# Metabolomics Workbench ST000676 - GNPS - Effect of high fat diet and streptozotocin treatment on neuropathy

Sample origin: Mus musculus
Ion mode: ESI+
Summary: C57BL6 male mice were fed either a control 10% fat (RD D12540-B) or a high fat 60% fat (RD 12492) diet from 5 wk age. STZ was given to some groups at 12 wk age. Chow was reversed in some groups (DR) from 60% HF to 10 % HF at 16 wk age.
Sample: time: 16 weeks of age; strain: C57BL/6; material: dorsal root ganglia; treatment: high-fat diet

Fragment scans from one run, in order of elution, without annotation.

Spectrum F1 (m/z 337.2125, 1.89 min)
59.063 100
337.211 70
319.190 10
279.094 6
320.291 5
319.267 4
320.278 3
151.098 3
319.291 2

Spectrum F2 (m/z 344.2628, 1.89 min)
344.260 100
327.076 17
240.264 11
298.255 6
327.238 5
327.011 4
174.991 3
327.198 2
255.216 2
81.069 2
309.274 1
215.032 1
233.031 1
87.026 1

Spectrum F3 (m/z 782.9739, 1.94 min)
510.364 100
782.978 77
184.072 10
511.330 7
511.374 7
532.334 5

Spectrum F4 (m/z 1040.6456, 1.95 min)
1040.633 100
532.338 41
533.341 24
510.355 11
1019.737 5
511.350 3
474.264 3
473.276 2
473.257 1

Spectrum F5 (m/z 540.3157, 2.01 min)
540.316 100
532.337 39
482.362 24
473.266 14
523.413 8
104.107 7
492.333 5
203.005 5
505.353 3
489.230 3
473.285 3
262.084 3
327.279 3
510.359 2

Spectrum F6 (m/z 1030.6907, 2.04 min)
1030.686 100
1019.701 15
532.341 4
510.349 3
524.382 1
492.359 1
1027.363 1

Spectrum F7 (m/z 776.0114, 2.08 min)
532.339 100
510.357 59
776.005 21
473.267 21
492.332 11
533.322 10
670.289 10
533.353 8
104.109 7
732.292 5
508.739 5
713.728 4
534.335 3
473.238 3

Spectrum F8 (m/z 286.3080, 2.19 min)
286.311 100
268.301 42
269.212 18
239.240 15
269.249 12
251.202 10
268.263 7
251.237 5
59.063 4
230.104 4
233.236 3
269.160 2
233.189 2
181.114 2

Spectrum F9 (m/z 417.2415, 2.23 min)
417.237 100
335.127 14
297.188 11
399.317 10
59.063 10
298.276 9
297.201 8
400.305 7
295.191 6
149.025 5
400.265 5
357.209 4
400.324 4
296.209 4

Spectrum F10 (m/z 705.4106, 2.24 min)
705.400 100
645.216 18
664.362 17
427.233 15
427.214 7
427.305 6
670.414 5
664.390 5
661.465 5
585.378 5
184.074 5
301.209 4
450.129 3
351.227 3

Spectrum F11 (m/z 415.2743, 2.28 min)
295.195 100
355.218 28
119.085 5
355.242 5

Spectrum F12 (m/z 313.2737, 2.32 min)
149.023 100
91.055 87
205.083 27
295.195 24
239.069 5
281.248 4
296.274 4
295.282 3
65.040 2
59.062 2

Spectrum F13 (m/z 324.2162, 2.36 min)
279.162 100
149.024 67
289.246 27
205.090 25
289.178 21
257.230 13
279.096 12
95.089 7
307.243 6
223.103 5
159.123 4
306.277 3
251.194 3
237.120 3

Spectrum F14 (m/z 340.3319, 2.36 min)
340.334 100
282.280 62
59.063 48
298.296 8
305.254 5
322.365 4
305.279 4
323.310 3
323.272 3
305.147 3
282.313 3
95.088 2
151.140 2
257.962 2

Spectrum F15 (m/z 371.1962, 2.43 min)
59.063 100
353.309 59
111.051 43
353.366 38
352.374 25
88.115 19
149.087 17
129.048 15
268.262 15
354.340 13
129.058 10
353.345 8
353.356 8
242.158 7

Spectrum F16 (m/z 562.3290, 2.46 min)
562.325 100
503.247 12
284.326 10
307.265 5
284.287 4
104.108 2
503.271 2
504.309 2
284.248 1
442.158 1
284.128 1
284.257 1
545.411 1

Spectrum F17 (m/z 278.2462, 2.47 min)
278.246 100
149.023 30
158.011 25
98.976 13
261.239 7
205.089 6
243.121 4
218.033 3
205.081 3
218.064 2
107.068 2

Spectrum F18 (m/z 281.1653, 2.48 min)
151.027 100
150.026 78
149.022 55
281.164 32
207.088 19
206.089 8
205.081 6
121.029 5
122.032 2

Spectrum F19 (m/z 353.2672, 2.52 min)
353.265 100
293.171 9
74.099 5
84.089 5
336.298 5
295.152 5
235.136 4
189.130 3
156.100 3
75.101 2
270.098 2
149.059 2

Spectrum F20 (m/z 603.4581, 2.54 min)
321.209 100
603.459 71
301.146 24
543.272 17
567.318 14
542.220 14
559.240 11
469.227 10
507.267 8
493.213 8
541.240 6
440.352 5
325.174 4
325.271 4

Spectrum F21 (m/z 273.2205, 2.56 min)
256.262 100
273.221 81
256.157 6
143.095 4
231.139 4
215.133 4
215.143 4
117.068 3
203.138 3
102.085 3
157.098 3
135.079 3
59.061 3
256.236 3

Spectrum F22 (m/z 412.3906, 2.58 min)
412.385 100
59.063 21
371.227 13
377.340 4
377.286 4
395.356 4
354.337 3
376.331 3
371.254 2
395.310 1
395.372 1
88.113 1

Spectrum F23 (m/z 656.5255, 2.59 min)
639.310 100
583.257 29
656.521 27
301.274 5
582.250 4
378.314 3
377.332 3
527.200 2
582.231 2
526.171 2

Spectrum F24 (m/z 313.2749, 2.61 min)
149.022 100
91.055 81
205.086 32
268.268 8
239.072 5
81.073 3
57.073 3
263.234 3
84.091 3
295.308 2
253.206 2

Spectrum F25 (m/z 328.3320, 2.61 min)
328.329 100
59.062 91
310.308 42
311.287 14
270.281 13
311.306 6
283.289 3
280.300 3
311.268 3
293.298 2

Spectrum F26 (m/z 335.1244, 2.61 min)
335.122 100
149.024 7
256.967 6
205.083 3
249.179 2
214.951 2
149.058 2
107.044 1
318.213 1
317.315 1

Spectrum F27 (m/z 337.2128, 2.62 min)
59.063 100
337.211 59
279.092 4
320.299 3

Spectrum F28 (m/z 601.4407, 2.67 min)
601.440 100
592.925 12
177.110 3
133.085 3
89.061 2
397.236 2
221.142 2
583.422 2
353.222 2
71.089 2
416.241 1
415.254 1
592.961 1
541.146 1

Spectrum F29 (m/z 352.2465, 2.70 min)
74.098 100
352.250 98
335.294 15
334.344 12
317.246 12
334.310 11
335.237 10
335.209 9
279.094 6
59.064 5
335.278 5
151.152 5
257.219 4
333.947 4

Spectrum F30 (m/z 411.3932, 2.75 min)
411.396 100
59.062 24
310.208 18
301.143 8
324.332 5
102.129 5
393.354 4
137.094 4
327.081 3
394.341 2

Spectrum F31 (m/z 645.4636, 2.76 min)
645.469 100
177.115 10
367.251 6
133.086 5
560.350 3
481.208 3
636.417 2
636.944 2
89.058 2
547.347 2
547.367 2
501.303 2
309.189 2
585.183 1

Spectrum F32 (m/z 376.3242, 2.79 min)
376.323 100
359.312 44
341.305 29
267.265 9
249.249 6
359.285 4
93.075 3
341.265 3
341.331 3
256.958 3
109.103 2
123.113 2
97.074 2
267.256 1

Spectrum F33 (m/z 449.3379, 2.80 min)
449.341 100
59.062 28
386.982 5
88.117 3
171.147 2

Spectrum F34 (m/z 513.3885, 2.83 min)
513.382 100
504.886 24
504.864 14
133.084 11
392.741 9
353.232 8
240.240 6
503.315 5
89.057 5
256.302 4
177.112 4
504.911 3
357.345 2
88.112 2

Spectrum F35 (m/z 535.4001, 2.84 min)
257.303 100
256.300 92
535.401 48
526.890 13
533.705 3
518.373 2
89.057 2

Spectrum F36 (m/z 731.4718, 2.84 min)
731.474 100
722.969 55
722.939 28
723.459 7
291.225 4
659.903 3
133.093 2
57.070 1

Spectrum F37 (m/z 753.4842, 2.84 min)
753.476 100
744.962 60
681.896 14
256.302 9
291.233 7
565.260 3
247.207 3
85.104 2
133.085 2
121.060 1

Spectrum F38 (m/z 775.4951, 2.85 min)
775.495 100
766.990 43
766.964 22
767.478 16
773.358 4
229.147 3
195.036 3
715.358 3
165.097 3
265.170 2
339.288 1

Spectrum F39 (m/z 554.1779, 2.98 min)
371.100 100
355.068 56
554.174 36
223.063 21
281.053 18
266.999 16
537.146 9
207.028 8
537.434 7
519.140 7
297.081 6
341.019 4
445.123 3
537.458 3

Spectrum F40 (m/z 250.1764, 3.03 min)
250.180 100
215.129 5
208.185 3

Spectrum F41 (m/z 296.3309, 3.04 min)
149.023 100
296.331 24
279.157 23
205.085 20
121.028 3

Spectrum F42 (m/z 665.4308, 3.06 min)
656.920 100
665.430 90
165.093 6
291.229 6
657.411 4
247.205 4
125.003 4
335.251 4
279.169 3
653.361 2
605.244 2
121.065 2
280.161 2

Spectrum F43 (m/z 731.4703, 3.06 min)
731.475 100
722.960 72
147.082 5
720.644 5
696.528 4
714.419 3

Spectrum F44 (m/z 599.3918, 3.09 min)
590.875 100
599.390 86
527.808 10
539.186 7
165.090 7
539.214 5
582.484 4
121.067 4
301.142 4
521.282 3
591.368 3
467.196 3
85.101 3
257.305 3

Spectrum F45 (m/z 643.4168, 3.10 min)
634.903 100
643.417 91
291.231 5
571.833 5
257.305 5
247.206 4
365.147 4
597.262 3
635.411 3
165.090 3
121.063 2

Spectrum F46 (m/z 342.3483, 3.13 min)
301.140 100
324.360 36
325.308 6
59.062 2

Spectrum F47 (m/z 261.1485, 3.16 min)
98.973 100
201.065 89
201.023 41
226.149 29
158.997 24
147.103 23
140.000 17

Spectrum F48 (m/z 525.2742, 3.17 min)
465.252 100
525.270 53
391.211 16
405.220 7
213.009 5
391.222 5
301.141 4
465.303 4
391.237 3

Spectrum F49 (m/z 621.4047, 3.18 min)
621.399 100
612.891 56
613.388 13
612.928 9
343.371 9
549.819 6
609.337 5
541.318 5
342.373 4
558.366 2
184.066 2
247.206 2
121.074 2
71.086 1

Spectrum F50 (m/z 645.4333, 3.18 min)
301.139 100
645.432 34
367.282 12
301.067 2

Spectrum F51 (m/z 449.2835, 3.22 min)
367.282 100
449.288 49
59.063 28
389.262 26
104.991 8
315.221 5
431.372 4
389.320 3
389.309 2
372.266 2

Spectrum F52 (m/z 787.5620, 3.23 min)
787.557 100
443.267 67
727.543 34
309.208 17
383.251 7
653.507 4
653.533 3
635.488 3
635.518 3
383.230 3
401.257 3
667.547 1

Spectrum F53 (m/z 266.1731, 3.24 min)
149.022 100
150.025 96
249.128 49
231.125 47
207.188 22
249.195 12

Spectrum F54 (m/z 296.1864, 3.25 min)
149.023 100
279.158 24
205.085 20
121.030 2

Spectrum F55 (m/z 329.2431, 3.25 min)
329.242 100
98.984 11
312.294 10
312.326 5
252.993 5
311.292 4
176.985 3
311.312 3
294.281 3
284.295 3
174.994 2
163.120 2
250.989 2
133.068 2

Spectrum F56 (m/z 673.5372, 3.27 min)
329.241 100
282.311 27
283.317 18
664.923 16
613.493 11
367.275 11
399.236 8
638.494 6
656.477 5
367.298 5
287.309 5
256.298 5
227.133 3
389.266 3

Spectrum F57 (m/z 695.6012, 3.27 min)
580.539 100
351.307 99
695.601 34
686.931 12
678.420 10
310.314 9
270.313 7
310.345 5
413.268 4
635.285 4
417.343 3
414.273 3
693.304 3
677.456 3

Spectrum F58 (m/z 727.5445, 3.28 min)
667.518 100
727.535 41
443.274 19
342.373 17
309.209 11
383.246 7
323.226 4
383.261 3
336.124 3
301.151 2

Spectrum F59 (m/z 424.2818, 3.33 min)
424.287 100
323.223 74
237.143 52
407.332 34
383.232 24
366.353 21
239.153 18
266.149 16
335.306 14
270.313 12
140.141 10
236.145 6
96.994 5
149.056 3

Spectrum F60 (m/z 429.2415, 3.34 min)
429.239 100
59.062 5
394.346 3
383.335 1
102.130 1
371.154 1
89.116 1
88.114 1

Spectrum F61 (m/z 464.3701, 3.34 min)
74.098 100
270.316 49
223.066 21
429.086 20
102.130 18
447.132 15
423.304 15
195.107 13
171.132 12
100.111 7
125.006 5
351.318 4
86.097 4

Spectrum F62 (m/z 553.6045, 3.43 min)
270.315 100
553.604 18

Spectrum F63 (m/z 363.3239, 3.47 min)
363.325 100
251.196 29
209.152 12
149.024 10
328.292 7
346.299 6
247.126 4
251.122 4
251.052 3
346.316 2
310.244 2
303.009 2
135.083 1
127.072 1

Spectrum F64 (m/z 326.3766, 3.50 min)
326.378 100
285.299 12
268.299 10
242.282 6
309.223 6
285.160 5
285.177 3
155.031 3
240.269 3
127.085 2
98.986 2
85.103 2
58.069 2
88.113 2

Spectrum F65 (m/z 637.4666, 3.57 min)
637.464 100
340.357 20
628.949 10
298.307 4
635.420 3
298.338 2
89.060 2
133.087 2
327.077 2
177.111 2
270.311 2
577.192 2
340.389 2
328.312 2

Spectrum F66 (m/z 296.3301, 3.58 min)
296.332 100
149.023 90
279.160 17
205.085 15
121.029 2

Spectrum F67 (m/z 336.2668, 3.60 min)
336.264 100
234.899 8
319.280 6
151.151 3
190.917 2

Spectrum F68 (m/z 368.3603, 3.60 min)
368.361 100
59.063 35
88.113 13
310.308 8
89.117 7
71.062 6
310.328 6
322.318 5
350.342 5
298.306 4
267.128 3
351.240 3
351.316 3
350.319 3

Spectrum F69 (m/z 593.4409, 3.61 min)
593.441 100
296.331 53
284.293 26
584.925 15
298.305 6
177.113 6
584.948 6
310.306 5
133.087 5
450.279 4
89.061 4
296.294 3
591.396 3
458.787 3

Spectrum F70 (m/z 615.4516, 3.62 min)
615.453 100
332.300 12
177.110 10
606.942 7
332.290 5
335.130 3
318.117 3
316.329 3
133.092 3
606.958 2
413.268 2
133.085 1

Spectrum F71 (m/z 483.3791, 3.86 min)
483.376 100
474.861 38
177.111 10
459.280 6
133.086 6
340.205 4
466.441 3
89.057 3
466.340 3
140.146 3
199.125 3
175.095 3
155.099 2
59.062 2

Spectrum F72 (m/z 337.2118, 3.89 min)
59.063 100
337.212 69
320.298 23
302.284 6
279.098 5
319.298 4
241.239 4

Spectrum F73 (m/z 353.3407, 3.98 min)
336.324 100
319.299 33
301.286 14
335.335 10
109.106 7
295.324 5
133.103 5
221.230 5
74.099 5
149.125 4
263.248 3
81.069 3
312.335 3
55.055 3

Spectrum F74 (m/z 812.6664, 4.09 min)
812.669 100
284.331 55
627.535 5
529.351 2
208.002 1

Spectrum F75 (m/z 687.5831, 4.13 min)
284.332 100
687.586 71
392.288 48
391.285 30
149.024 21
279.160 18
280.163 9
167.035 5
150.026 5
205.085 4
285.332 3
206.090 3
113.131 3
261.154 2

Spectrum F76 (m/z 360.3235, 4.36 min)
360.328 100
163.075 27
301.140 18
343.099 13
105.034 7
302.146 6
343.161 4
343.336 3
325.313 3
145.051 3
343.151 2
235.230 2

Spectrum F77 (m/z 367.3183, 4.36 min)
88.113 100
89.116 28
349.336 13
322.311 8
149.022 4
89.085 3
280.100 3
350.251 3
348.871 3
348.320 3
297.328 3
107.089 3
296.330 2

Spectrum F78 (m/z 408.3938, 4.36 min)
149.023 100
391.281 65
167.033 16
279.160 11
71.087 4
261.147 4
349.327 3
113.131 2
408.394 2
57.073 2

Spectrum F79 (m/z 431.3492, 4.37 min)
431.348 100
390.349 12
88.115 6
314.352 4
301.148 4

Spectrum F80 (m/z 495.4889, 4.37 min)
495.488 100
477.474 26
413.265 22
478.466 8
301.136 3
437.427 3
268.303 1
210.188 1
270.324 1
308.339 1
348.329 1
493.909 1
460.452 1
189.021 1

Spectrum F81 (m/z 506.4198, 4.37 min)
506.416 100
88.114 31
377.180 21
433.244 12
489.347 8
489.306 8
116.151 7
489.293 6
116.111 3
116.053 3
150.030 1

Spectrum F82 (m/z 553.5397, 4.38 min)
495.487 100
477.474 23
536.460 22
478.463 4
133.089 2

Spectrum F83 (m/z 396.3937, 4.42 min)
396.392 100
59.063 54
338.341 11
336.366 7
379.337 6
326.331 6
326.349 4
379.367 3
254.292 2
295.189 2
379.310 2
118.121 2
270.327 2
354.304 2

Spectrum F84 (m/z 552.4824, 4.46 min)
552.488 100
535.464 47
283.167 6
492.277 5
133.081 4
338.337 3
89.060 3
535.435 3
177.115 2
166.100 2
270.316 2
535.420 1

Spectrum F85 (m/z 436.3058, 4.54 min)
436.311 100
376.289 43
391.285 13
149.023 12
419.318 7
394.312 4
374.268 4
374.293 3
419.333 2
167.036 2
98.973 2
275.175 2
419.365 1
279.159 1

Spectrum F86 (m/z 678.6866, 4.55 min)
678.682 100
340.348 83
339.345 76
338.343 34
341.352 25
341.326 16
341.096 11
322.326 10
661.472 6
324.329 5
323.316 5
305.312 4
323.332 4
341.398 3

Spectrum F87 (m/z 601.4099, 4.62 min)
601.412 100
129.102 57
87.056 19
495.288 7
584.416 3
416.249 2

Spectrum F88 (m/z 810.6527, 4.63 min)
473.316 100
810.656 77
417.254 27
338.377 16
361.193 15
338.340 4

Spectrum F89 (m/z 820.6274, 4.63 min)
495.300 100
820.635 64
337.271 22
338.276 14
385.276 11
386.276 11
348.324 9
802.496 5
648.503 3

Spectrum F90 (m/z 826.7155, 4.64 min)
354.409 100
826.723 91
419.314 5
490.260 2
391.279 2
641.508 2
385.280 2

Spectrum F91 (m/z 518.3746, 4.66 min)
518.375 100
473.319 71
361.191 47
417.254 30
305.132 11
381.300 3
441.309 3
159.066 3
249.062 2
360.318 2
